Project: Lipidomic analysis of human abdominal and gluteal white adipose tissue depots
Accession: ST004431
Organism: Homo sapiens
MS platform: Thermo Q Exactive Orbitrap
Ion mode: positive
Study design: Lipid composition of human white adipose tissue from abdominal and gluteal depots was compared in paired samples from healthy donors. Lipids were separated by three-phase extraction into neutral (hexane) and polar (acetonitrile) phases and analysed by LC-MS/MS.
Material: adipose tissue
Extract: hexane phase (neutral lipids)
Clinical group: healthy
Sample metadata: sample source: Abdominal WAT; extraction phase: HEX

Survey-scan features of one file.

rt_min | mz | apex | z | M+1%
2.29 | 448.291 | 3.5e5 | - | -
2.29 | 465.362 | 3.1e5 | - | -
2.29 | 441.189 | 1.2e5 | - | -
2.33 | 729.520 | 2.6e5 | - | -
2.33 | 502.360 | 6.8e4 | - | -
2.33 | 305.269 | 3.0e4 | - | -
2.37 | 424.364 | 1.2e6 | 1 | 23
2.37 | 323.222 | 1.3e5 | - | -
2.37 | 287.222 | 9.2e4 | - | -
2.37 | 507.331 | 6.1e4 | - | -
2.37 | 369.264 | 4.8e4 | - | -
2.37 | 485.347 | 4.3e4 | - | -
2.37 | 386.289 | 3.4e4 | - | -
2.37 | 460.270 | 3.4e4 | - | -
2.37 | 385.293 | 2.9e4 | - | -
2.37 | 344.299 | 2.6e4 | - | -
2.37 | 384.296 | 2.4e4 | - | -
2.37 | 432.239 | 2.3e4 | - | -
2.42 | 640.464 | 1.1e6 | 1 | 36
2.42 | 380.338 | 7.7e5 | 1 | 22
2.42 | 376.306 | 2.6e5 | - | -
2.42 | 441.321 | 1.4e5 | - | -
2.42 | 486.380 | 1.2e5 | 1 | 34
2.42 | 463.304 | 7.8e4 | - | -
2.42 | 429.320 | 3.6e4 | - | -
2.42 | 423.275 | 3.2e4 | - | -
2.42 | 394.317 | 3.0e4 | - | -
2.42 | 513.341 | 3.0e4 | - | -
2.46 | 552.412 | 1.4e6 | 1 | 32
2.46 | 363.311 | 2.2e5 | 1 | 23
2.46 | 368.280 | 9.4e4 | - | -
2.46 | 293.248 | 8.1e4 | - | -
2.46 | 458.334 | 5.8e4 | - | -
2.46 | 329.280 | 4.8e4 | - | -
2.46 | 315.179 | 3.9e4 | - | -
2.46 | 424.837 | 3.3e4 | - | -
2.51 | 397.295 | 5.0e5 | 1 | 25
2.51 | 336.311 | 3.6e5 | 1 | 19
2.51 | 442.353 | 2.5e5 | 1 | 24
2.51 | 340.249 | 1.9e5 | - | -
2.51 | 419.277 | 1.4e5 | - | -
2.51 | 412.379 | 1.3e5 | - | -
2.51 | 265.180 | 1.2e5 | - | -
2.51 | 311.222 | 1.2e5 | - | -
2.51 | 271.154 | 8.5e4 | - | -
2.51 | 510.391 | 7.5e4 | - | -
2.51 | 309.279 | 4.6e4 | - | -
2.51 | 305.247 | 4.2e4 | - | -
2.51 | 322.903 | 3.4e4 | - | -
2.51 | 380.861 | 2.4e4 | - | -
2.55 | 398.327 | 4.2e5 | 1 | 24
2.55 | 329.173 | 3.6e5 | - | -
2.55 | 375.251 | 2.9e5 | 1 | 20
2.55 | 307.191 | 2.6e5 | - | -
2.55 | 353.269 | 1.1e5 | - | -
2.55 | 341.269 | 7.1e4 | - | -
2.55 | 624.944 | 5.5e4 | - | -
2.55 | 320.316 | 4.4e4 | - | -
2.55 | 291.232 | 4.3e4 | - | -
2.55 | 560.872 | 2.8e4 | - | -
2.60 | 508.385 | 1.3e6 | - | -
2.60 | 388.262 | 1.2e6 | 1 | 23
2.60 | 728.517 | 6.7e5 | - | -
2.60 | 285.243 | 5.1e4 | - | -
2.60 | 391.225 | 4.6e4 | - | -
2.60 | 690.483 | 3.4e4 | - | -
2.60 | 298.246 | 3.1e4 | - | -
2.64 | 597.441 | 4.7e5 | - | -
2.64 | 331.225 | 1.6e5 | 1 | 20
2.64 | 326.269 | 1.2e5 | - | -
2.64 | 554.418 | 9.6e4 | - | -
2.64 | 646.455 | 6.3e4 | 2 | 74
2.64 | 354.300 | 3.9e4 | - | -
2.64 | 560.417 | 3.8e4 | - | -
2.64 | 415.212 | 3.1e4 | - | -
2.64 | 284.267 | 3.1e4 | - | -
2.64 | 393.269 | 3.1e4 | - | -
2.64 | 305.159 | 2.9e4 | - | -
2.64 | 418.305 | 2.9e4 | - | -
2.64 | 258.207 | 2.8e4 | - | -
2.64 | 265.872 | 2.6e4 | - | -
2.68 | 311.295 | 2.5e5 | - | -
2.68 | 333.276 | 7.8e4 | - | -
2.68 | 373.121 | 3.4e4 | - | -
2.68 | 499.846 | 3.1e4 | - | -
2.73 | 472.364 | 9.1e4 | - | -
2.73 | 706.454 | 7.9e4 | - | -
2.73 | 448.416 | 6.8e4 | - | -
2.73 | 450.322 | 5.9e4 | - | -
2.73 | 427.246 | 5.6e4 | - | -
2.73 | 384.347 | 3.0e4 | - | -
2.73 | 261.243 | 2.9e4 | - | -
2.77 | 379.856 | 6.3e4 | - | -
2.77 | 401.175 | 2.8e4 | - | -
2.77 | 292.285 | 2.7e4 | - | -
2.82 | 251.047 | 5.7e5 | 1 | 13
2.82 | 408.231 | 2.9e5 | 1 | 25
2.82 | 363.172 | 9.7e4 | - | -
2.82 | 428.338 | 8.1e4 | - | -
2.82 | 385.154 | 8.0e4 | - | -
2.82 | 420.297 | 3.3e4 | - | -
2.82 | 346.010 | 2.5e4 | - | -
2.86 | 772.543 | 4.2e5 | - | -
2.86 | 321.243 | 1.6e5 | - | -
2.86 | 615.488 | 1.1e5 | - | -
2.86 | 384.311 | 6.0e4 | - | -
2.86 | 466.364 | 4.5e4 | - | -
2.86 | 462.330 | 4.0e4 | - | -
2.86 | 507.138 | 3.1e4 | - | -
2.86 | 425.288 | 3.1e4 | - | -
2.91 | 463.131 | 2.6e5 | 1 | 36
2.91 | 480.158 | 1.7e5 | 1 | 30
2.91 | 690.458 | 1.2e5 | - | -
2.91 | 648.469 | 1.2e5 | - | -
2.91 | 508.190 | 1.0e5 | 1 | 40
2.91 | 371.102 | 8.7e4 | - | -
2.91 | 602.428 | 8.6e4 | - | -
2.91 | 485.113 | 7.8e4 | 1 | 41
2.91 | 448.339 | 7.4e4 | - | -
2.91 | 398.291 | 6.7e4 | - | -
2.91 | 580.917 | 6.6e4 | - | -
2.91 | 445.121 | 5.4e4 | - | -
2.91 | 878.641 | 4.2e4 | - | -
2.91 | 555.093 | 2.8e4 | - | -
2.95 | 570.458 | 4.0e5 | 1 | 33
2.95 | 297.083 | 6.7e4 | - | -
2.95 | 834.615 | 5.6e4 | 1 | 47
2.95 | 386.290 | 4.7e4 | - | -
2.95 | 668.468 | 4.5e4 | 2 | 99
2.95 | 267.160 | 3.2e4 | - | -
2.95 | 404.301 | 3.1e4 | - | -
2.99 | 323.222 | 1.5e5 | - | -
2.99 | 544.385 | 9.4e4 | - | -
2.99 | 268.199 | 2.8e4 | - | -
3.04 | 604.443 | 2.7e5 | - | -
3.04 | 333.300 | 1.8e5 | 1 | 21
3.04 | 530.349 | 8.2e4 | - | -
3.04 | 356.389 | 6.2e4 | - | -
3.04 | 502.318 | 6.2e4 | - | -
3.04 | 485.290 | 3.9e4 | - | -
3.08 | 358.368 | 4.9e5 | 1 | 25
3.08 | 500.359 | 1.4e5 | - | -
3.08 | 790.589 | 8.7e4 | - | -
3.08 | 426.394 | 5.1e4 | - | -
3.08 | 548.347 | 4.9e4 | - | -
3.08 | 331.340 | 4.5e4 | - | -
3.08 | 260.158 | 4.4e4 | - | -
3.08 | 297.279 | 3.9e4 | - | -
3.08 | 329.325 | 3.7e4 | - | -
3.08 | 340.864 | 2.6e4 | - | -
3.13 | 526.432 | 5.0e5 | 1 | 29
3.13 | 560.416 | 4.5e5 | 1 | 27
3.13 | 411.172 | 1.0e5 | - | -
3.13 | 456.231 | 5.5e4 | - | -
3.13 | 429.123 | 4.9e4 | - | -
3.13 | 398.364 | 3.8e4 | - | -
3.13 | 342.337 | 3.1e4 | - | -
3.13 | 322.903 | 3.0e4 | - | -
3.13 | 287.222 | 3.0e4 | - | -
3.17 | 464.359 | 1.1e6 | - | -
3.17 | 380.338 | 4.6e5 | 1 | 25
3.17 | 363.311 | 2.0e5 | - | -
3.17 | 289.274 | 1.3e5 | - | -
3.17 | 530.370 | 1.1e5 | - | -
3.17 | 377.310 | 5.7e4 | - | -
3.22 | 456.333 | 1.4e5 | - | -
3.22 | 422.349 | 1.3e5 | - | -
3.22 | 306.300 | 6.4e4 | - | -
3.22 | 411.119 | 3.4e4 | - | -
3.22 | 265.872 | 3.3e4 | - | -
3.26 | 482.406 | 7.4e5 | 1 | 29
3.26 | 516.390 | 5.6e5 | 1 | 35
3.26 | 336.311 | 4.9e5 | 1 | 20
3.26 | 319.285 | 4.5e5 | 1 | 17
3.26 | 352.321 | 1.1e5 | - | -
3.26 | 492.866 | 6.9e4 | - | -
3.26 | 314.342 | 4.8e4 | - | -
3.26 | 791.593 | 4.7e4 | - | -
3.26 | 310.223 | 4.1e4 | - | -
3.30 | 658.511 | 2.1e5 | 1 | 40
3.30 | 330.337 | 2.1e5 | - | -
3.30 | 376.270 | 1.6e5 | - | -
3.30 | 311.256 | 1.1e5 | - | -
3.30 | 655.421 | 9.0e4 | - | -
3.30 | 513.095 | 5.4e4 | - | -
3.30 | 374.303 | 4.5e4 | - | -
3.30 | 508.369 | 4.3e4 | - | -
3.30 | 333.335 | 3.7e4 | - | -
3.30 | 299.222 | 3.7e4 | - | -
3.35 | 742.501 | 1.5e6 | 1 | 49
3.35 | 284.331 | 9.0e5 | 1 | 23
3.35 | 420.333 | 6.9e5 | - | -
3.35 | 275.258 | 3.3e5 | 1 | 21
3.35 | 746.563 | 1.5e5 | 1 | 34
3.35 | 292.285 | 8.8e4 | - | -
3.35 | 703.540 | 6.2e4 | - | -
3.35 | 373.275 | 4.0e4 | - | -
3.35 | 479.262 | 3.8e4 | - | -
3.35 | 592.373 | 3.7e4 | - | -
3.35 | 448.839 | 3.5e4 | - | -
3.35 | 557.368 | 3.2e4 | - | -
3.35 | 532.352 | 3.2e4 | - | -
3.39 | 695.392 | 1.5e6 | 1 | 44
3.39 | 438.380 | 1.1e6 | 1 | 23
3.39 | 702.494 | 9.7e5 | 1 | 47
3.39 | 267.123 | 2.0e5 | - | -
3.39 | 700.459 | 2.0e5 | - | -
3.39 | 728.489 | 1.9e5 | - | -
3.39 | 721.390 | 1.8e5 | 1 | 45
3.39 | 412.306 | 1.4e5 | - | -
3.39 | 705.415 | 1.3e5 | - | -
3.39 | 378.321 | 1.2e5 | - | -
3.39 | 688.479 | 9.7e4 | - | -
3.39 | 323.185 | 9.0e4 | - | -
3.39 | 624.441 | 7.6e4 | - | -
3.39 | 453.166 | 4.7e4 | - | -
3.39 | 505.129 | 4.3e4 | - | -
3.39 | 338.342 | 3.8e4 | - | -
3.39 | 387.137 | 3.6e4 | - | -
3.39 | 500.084 | 3.5e4 | - | -
3.39 | 421.352 | 3.2e4 | - | -
3.39 | 353.249 | 3.2e4 | - | -
3.44 | 472.364 | 5.8e5 | 1 | 28
3.44 | 315.232 | 5.1e5 | - | -
3.44 | 672.448 | 5.3e4 | - | -
3.44 | 386.182 | 3.7e4 | - | -
3.48 | 427.390 | 5.2e4 | - | -
3.48 | 424.203 | 3.4e4 | - | -
3.53 | 337.235 | 1.5e6 | - | -
3.53 | 360.311 | 9.0e5 | - | -
3.53 | 332.280 | 4.5e5 | - | -
3.53 | 259.191 | 1.4e5 | - | -
3.53 | 377.327 | 1.4e5 | - | -
3.53 | 576.378 | 4.2e4 | - | -
3.53 | 251.164 | 3.9e4 | - | -
3.53 | 435.871 | 3.2e4 | - | -
3.61 | 428.338 | 5.8e5 | 1 | 25
3.61 | 385.379 | 6.2e4 | - | -
3.61 | 524.375 | 5.5e4 | - | -
3.61 | 335.222 | 4.6e4 | - | -
3.61 | 507.138 | 3.6e4 | - | -
3.61 | 484.345 | 3.6e4 | - | -
3.66 | 394.353 | 6.1e5 | 1 | 13
3.66 | 655.336 | 2.6e5 | - | -
3.66 | 734.020 | 7.0e4 | - | -
3.66 | 425.288 | 6.1e4 | - | -
3.66 | 755.532 | 6.0e4 | - | -
3.66 | 485.361 | 5.1e4 | - | -
3.66 | 448.364 | 4.6e4 | - | -
3.70 | 598.444 | 1.1e5 | - | -
3.70 | 287.222 | 4.1e4 | - | -
3.70 | 268.865 | 3.1e4 | - | -
3.75 | 484.417 | 1.6e5 | - | -
3.75 | 690.494 | 5.1e4 | - | -
3.75 | 286.311 | 3.8e4 | - | -
3.79 | 654.333 | 6.6e5 | - | -
3.79 | 637.306 | 1.7e5 | 1 | 43
3.79 | 689.994 | 1.3e5 | - | -
3.79 | 668.485 | 6.8e4 | - | -
3.84 | 381.312 | 1.9e5 | - | -
3.84 | 305.912 | 1.5e5 | - | -
3.84 | 656.339 | 6.0e4 | - | -
3.84 | 452.234 | 4.2e4 | - | -
3.88 | 425.230 | 1.3e6 | - | -
3.88 | 271.191 | 1.3e6 | - | -
3.88 | 384.311 | 2.8e5 | - | -
3.88 | 623.955 | 2.2e5 | - | -
3.88 | 353.342 | 2.1e5 | - | -
3.88 | 418.317 | 2.1e5 | - | -
3.88 | 484.437 | 1.9e5 | 1 | 32
3.88 | 328.358 | 1.1e5 | - | -
3.88 | 398.400 | 1.0e5 | - | -
3.88 | 446.348 | 8.0e4 | - | -
3.88 | 370.368 | 7.6e4 | - | -
3.88 | 560.872 | 4.4e4 | - | -
3.88 | 411.120 | 4.0e4 | - | -
3.92 | 350.327 | 3.2e5 | 1 | 21
3.92 | 375.322 | 3.2e5 | - | -
3.92 | 497.425 | 8.4e4 | - | -
3.92 | 299.351 | 4.7e4 | - | -
3.92 | 549.380 | 4.2e4 | - | -
3.92 | 463.081 | 4.0e4 | - | -
3.92 | 279.094 | 3.5e4 | - | -
3.92 | 322.903 | 3.1e4 | - | -
3.97 | 384.208 | 8.6e5 | - | -
3.97 | 452.395 | 5.6e5 | 1 | 29
3.97 | 256.264 | 2.4e5 | - | -
3.97 | 396.384 | 1.4e5 | - | -
3.97 | 683.367 | 1.3e5 | - | -
3.97 | 628.500 | 9.9e4 | 1 | 39
3.97 | 491.113 | 7.8e4 | - | -
3.97 | 672.527 | 7.0e4 | - | -
4.01 | 300.290 | 5.6e5 | 1 | 21
4.01 | 359.372 | 1.3e5 | - | -
4.01 | 369.384 | 9.2e4 | - | -
4.06 | 554.177 | 8.1e5 | 1 | 47
4.06 | 371.102 | 2.9e5 | 1 | 27
4.06 | 317.269 | 2.6e5 | - | -
4.06 | 334.295 | 2.5e5 | - | -
4.06 | 298.347 | 2.1e5 | - | -
4.06 | 584.474 | 1.4e5 | 1 | 35
4.06 | 582.208 | 1.0e5 | - | -
4.06 | 537.150 | 9.6e4 | - | -
4.06 | 322.272 | 4.5e4 | - | -
4.06 | 399.358 | 4.1e4 | - | -
4.10 | 682.364 | 2.9e5 | - | -
4.10 | 488.325 | 3.5e4 | - | -
4.15 | 399.178 | 5.8e5 | - | -
4.15 | 518.370 | 2.1e5 | - | -
4.15 | 523.325 | 1.4e5 | - | -
4.15 | 541.451 | 7.2e4 | - | -
4.15 | 429.262 | 7.1e4 | - | -
4.15 | 400.379 | 5.4e4 | - | -
4.15 | 756.034 | 4.2e4 | - | -
4.15 | 265.217 | 4.0e4 | - | -
4.15 | 552.394 | 3.8e4 | - | -
4.19 | 358.368 | 5.3e5 | - | -
4.19 | 422.400 | 2.4e5 | - | -
4.19 | 491.876 | 1.4e5 | - | -
4.19 | 602.444 | 6.2e4 | - | -
4.19 | 314.342 | 6.0e4 | - | -
4.19 | 500.084 | 4.6e4 | - | -
4.19 | 447.845 | 4.1e4 | - | -
4.23 | 496.421 | 3.0e5 | - | -
4.23 | 689.493 | 1.8e5 | 1 | 31
4.23 | 385.210 | 1.3e5 | - | -
4.23 | 733.519 | 7.8e4 | - | -
4.23 | 388.394 | 5.8e4 | - | -
4.23 | 499.846 | 3.7e4 | - | -
4.28 | 711.506 | 1.2e5 | 2 | 93
4.28 | 607.096 | 4.8e4 | - | -
4.28 | 422.291 | 3.8e4 | - | -
4.32 | 513.890 | 2.0e5 | - | -
4.32 | 460.294 | 5.7e4 | - | -
4.32 | 498.278 | 4.6e4 | - | -
4.37 | 645.467 | 2.5e5 | 2 | 74
4.37 | 667.480 | 2.1e5 | 2 | 79
4.37 | 356.353 | 1.1e5 | - | -
4.37 | 342.300 | 7.8e4 | - | -
4.37 | 447.849 | 6.7e4 | - | -
4.37 | 453.220 | 6.5e4 | - | -
4.37 | 1008.741 | 5.9e4 | - | -
4.41 | 408.369 | 4.1e5 | 1 | 28
4.41 | 601.440 | 3.7e5 | - | -
4.41 | 623.453 | 3.1e5 | 1 | 22
4.41 | 385.235 | 9.4e4 | - | -
4.41 | 385.379 | 6.6e4 | - | -
4.41 | 668.484 | 6.3e4 | - | -
4.41 | 773.487 | 5.4e4 | - | -
4.41 | 304.155 | 5.1e4 | - | -
4.41 | 877.666 | 4.9e4 | - | -
4.46 | 459.266 | 5.8e5 | 1 | 34
4.46 | 504.324 | 3.7e5 | - | -
4.46 | 393.290 | 1.6e5 | - | -
4.46 | 454.426 | 1.1e5 | - | -
4.46 | 391.342 | 1.0e5 | - | -
4.46 | 441.888 | 9.1e4 | - | -
4.46 | 607.430 | 6.2e4 | - | -
4.46 | 466.364 | 4.6e4 | - | -
4.46 | 329.280 | 4.4e4 | - | -
4.46 | 419.316 | 4.0e4 | - | -
4.50 | 392.265 | 2.1e5 | - | -
4.50 | 270.279 | 1.5e5 | - | -
4.50 | 577.745 | 1.2e5 | - | -
4.50 | 282.279 | 1.0e5 | - | -
4.50 | 578.413 | 8.7e4 | - | -
4.50 | 431.859 | 8.0e4 | - | -
4.50 | 385.275 | 7.0e4 | - | -
4.50 | 482.856 | 6.0e4 | - | -
4.50 | 426.842 | 4.4e4 | - | -
4.54 | 579.427 | 4.1e5 | 2 | 67
4.54 | 364.343 | 4.0e5 | 1 | 26
4.54 | 601.942 | 2.5e5 | - | -
4.54 | 347.316 | 2.2e5 | - | -
4.54 | 400.182 | 1.2e5 | - | -
4.54 | 368.220 | 1.0e5 | - | -
4.54 | 835.586 | 1.0e5 | - | -
4.54 | 789.613 | 8.0e4 | - | -
4.54 | 592.420 | 7.6e4 | - | -
4.54 | 646.471 | 6.4e4 | - | -
4.54 | 392.835 | 4.9e4 | - | -
4.54 | 306.242 | 4.5e4 | - | -
4.54 | 273.185 | 4.4e4 | - | -
4.59 | 557.414 | 4.3e5 | 2 | 61
4.59 | 535.401 | 4.3e5 | 2 | 59
4.59 | 363.293 | 2.7e5 | 1 | 20
4.59 | 519.712 | 7.7e4 | - | -
4.59 | 430.854 | 5.5e4 | - | -
4.64 | 513.388 | 3.5e5 | - | -
4.64 | 512.468 | 1.3e5 | - | -
4.64 | 578.080 | 9.6e4 | - | -
4.64 | 536.892 | 7.0e4 | - | -
4.64 | 427.390 | 6.0e4 | - | -
4.64 | 701.561 | 5.4e4 | - | -
4.68 | 792.062 | 1.8e5 | - | -
4.68 | 474.307 | 1.3e5 | - | -
4.68 | 580.434 | 7.2e4 | - | -
4.73 | 303.290 | 2.9e5 | - | -
4.73 | 534.053 | 1.8e5 | 3 | 68
4.73 | 325.272 | 1.3e5 | - | -
